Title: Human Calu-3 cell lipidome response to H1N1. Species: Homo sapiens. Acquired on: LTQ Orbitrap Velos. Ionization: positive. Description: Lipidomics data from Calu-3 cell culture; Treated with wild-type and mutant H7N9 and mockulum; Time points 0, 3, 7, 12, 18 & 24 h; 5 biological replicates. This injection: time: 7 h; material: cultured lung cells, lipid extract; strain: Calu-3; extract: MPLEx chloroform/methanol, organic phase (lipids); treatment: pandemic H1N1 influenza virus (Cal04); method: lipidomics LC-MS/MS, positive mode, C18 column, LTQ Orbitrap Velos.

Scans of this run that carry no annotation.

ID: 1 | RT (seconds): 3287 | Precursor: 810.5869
ProductMz	RelativeIntensity
184.0091	100.0
185.8293	4.0
207.9821	6.3
548.3987	3.2
628.7639	4.0
629.4714	3.2
630.8190	27.2
632.6927	4.4
648.7299	7.1
667.7220	3.5
712.6342	3.7
723.6753	3.6
751.6769	9.9

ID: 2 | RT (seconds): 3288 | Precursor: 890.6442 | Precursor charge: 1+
ProductMz	RelativeIntensity
184.1940	7.5
462.4200	17.9
546.9570	9.9
678.4926	16.4
685.6895	8.9
705.9299	16.5
707.5393	53.8
778.6027	6.9
808.8018	14.0
816.7156	8.1
830.6700	59.0
831.6162	100.0
832.5793	19.7
834.3696	30.7
835.4443	16.0
850.4238	12.9
872.7303	57.3
873.4653	16.0

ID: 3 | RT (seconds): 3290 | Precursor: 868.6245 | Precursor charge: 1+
ProductMz	RelativeIntensity
184.0757	100.0
305.9972	24.0
465.2136	12.1
490.4087	54.5
538.5469	14.2
570.2745	18.7
584.1951	15.0
586.8228	15.5
600.3276	13.0
602.5719	12.0
661.8186	15.7
684.5190	13.2
781.5648	28.6
808.5850	71.6
809.6810	60.3
832.0461	16.4
850.6389	41.2
868.6217	31.1

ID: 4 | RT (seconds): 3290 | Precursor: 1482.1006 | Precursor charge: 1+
ProductMz	RelativeIntensity
690.6448	4.5
692.6069	100.0
693.5742	42.7
706.6014	14.3
707.6203	6.5
716.6221	5.0
766.6929	6.5
789.9645	6.1
790.6241	86.3
791.6256	37.7
792.6532	9.9
793.6816	4.3
804.5804	18.6
805.5977	9.7
875.6854	4.9
973.7543	12.4
974.7014	7.2
1423.1591	4.8

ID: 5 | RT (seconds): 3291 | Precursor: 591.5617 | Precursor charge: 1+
ProductMz	RelativeIntensity
125.0837	8.0
127.0832	8.6
141.0542	25.2
151.0860	14.0
155.1691	15.5
169.2202	19.0
197.2515	12.9
251.1736	25.6
253.1629	34.9
265.2517	38.2
291.3503	33.0
307.2851	8.9
309.3405	100.0
321.3212	17.6
323.3533	45.5
517.6519	11.3
573.6873	18.8
574.5793	9.1

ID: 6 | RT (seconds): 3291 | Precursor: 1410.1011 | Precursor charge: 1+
ProductMz	RelativeIntensity
692.6323	100.0
693.6199	57.7
694.6003	13.8
706.5400	12.1
707.5622	5.7
716.5862	34.4
717.6040	41.1
718.5840	54.8
730.6740	6.3
731.6240	6.5
732.6388	6.8
875.6958	6.3
876.7002	3.4
899.7413	3.0
900.6981	5.8
901.7289	5.8
1350.1176	4.8
1351.0789	5.7

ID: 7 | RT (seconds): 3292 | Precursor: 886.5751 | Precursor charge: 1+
ProductMz	RelativeIntensity
184.1444	93.1
235.1519	15.7
496.2500	22.1
502.5473	18.9
505.5401	19.3
590.6600	16.8
606.3303	15.3
634.5663	19.4
679.6035	16.1
714.6381	17.8
750.4497	14.4
788.8983	27.9
826.5127	100.0
827.4714	25.5
831.6152	19.0
856.4816	20.1
868.8866	58.4
869.7751	32.8

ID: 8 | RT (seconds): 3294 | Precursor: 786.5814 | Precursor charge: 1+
ProductMz	RelativeIntensity
184.0139	100.0
185.0249	30.1
186.0524	12.8

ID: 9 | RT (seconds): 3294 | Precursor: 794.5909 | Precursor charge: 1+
ProductMz	RelativeIntensity
184.0048	87.9
184.9878	23.3
186.0053	6.2
611.6007	16.0
653.5425	10.0
735.5127	100.0

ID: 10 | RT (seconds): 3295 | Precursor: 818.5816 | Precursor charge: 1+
ProductMz	RelativeIntensity
183.9693	100.0
185.1116	13.8
186.0925	3.9
464.3721	3.7
551.3771	9.0
552.4188	5.2
633.7184	3.3
759.5599	13.2
800.6995	3.9

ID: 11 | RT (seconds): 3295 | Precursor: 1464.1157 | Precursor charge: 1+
ProductMz	RelativeIntensity
692.6123	100.0
706.6414	11.1
716.5925	12.3
717.6240	16.1
718.5957	24.9
732.7053	4.0
746.6296	29.8
747.5992	16.2
748.7117	3.6
760.6041	4.5
761.7184	3.7
772.5813	87.5
773.6432	3.4
786.6566	17.5
875.7699	4.1
929.7468	3.4
955.6505	11.5
1405.1426	9.1

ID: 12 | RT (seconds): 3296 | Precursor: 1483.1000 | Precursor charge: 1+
ProductMz	RelativeIntensity
692.5960	72.1
693.5793	22.5
706.6210	10.4
707.6204	3.4
792.6194	100.0
793.5985	32.5
806.6204	14.9
807.7004	5.4
875.6407	5.1
975.6105	7.4
1425.0807	4.4
1426.2148	3.7
